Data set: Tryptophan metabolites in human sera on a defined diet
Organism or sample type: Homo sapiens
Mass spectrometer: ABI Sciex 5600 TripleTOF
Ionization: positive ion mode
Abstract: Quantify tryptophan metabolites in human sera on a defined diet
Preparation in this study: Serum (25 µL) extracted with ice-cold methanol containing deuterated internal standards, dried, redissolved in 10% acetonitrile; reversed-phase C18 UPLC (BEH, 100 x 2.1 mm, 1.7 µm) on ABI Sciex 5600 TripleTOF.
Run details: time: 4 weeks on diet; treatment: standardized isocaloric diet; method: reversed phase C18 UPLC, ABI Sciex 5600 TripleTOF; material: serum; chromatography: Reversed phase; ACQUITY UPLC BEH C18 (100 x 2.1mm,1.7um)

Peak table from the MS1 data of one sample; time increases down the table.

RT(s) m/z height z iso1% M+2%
846 247.216 1.2e2 - - -
846 136.073 1.2e2 - - -
849 487.383 1.9e2 - - -
849 205.164 1.9e2 - - -
849 262.176 1.0e2 - - -
851 413.828 2.6e2 - - -
851 489.039 1.7e2 - - -
853 365.176 5.6e2 - - -
853 269.237 3.4e2 - - -
853 163.090 2.8e2 - - -
853 195.156 1.3e2 - - -
856 313.269 6.0e2 - - -
856 421.841 3.9e2 2 55 -
856 476.016 3.5e2 - - -
856 399.822 3.4e2 2 39 -
856 474.365 3.1e2 3 56 -
856 403.315 2.5e2 - - -
856 459.688 2.2e2 3 65 -
856 491.362 1.8e2 - - -
856 405.337 1.3e2 - - -
856 436.829 1.0e2 - - -
856 416.833 9.6e1 - - -
858 447.397 5.1e2 - - -
858 461.340 4.1e2 3 67 -
858 451.437 3.8e2 - - -
858 409.414 2.6e2 - - -
858 471.394 2.5e2 - - -
858 350.270 2.3e2 - - -
858 291.297 1.3e2 - - -
858 283.292 9.2e1 - - -
858 273.286 8.4e1 - - -
858 366.339 8.1e1 - - -
858 153.141 6.1e1 - - -
858 233.250 5.6e1 - - -
860 380.289 3.6e2 - - -
860 352.357 2.3e2 - - -
860 477.373 1.9e2 - - -
860 276.261 1.4e2 - - -
860 445.007 1.4e2 - - -
860 193.141 1.2e2 - - -
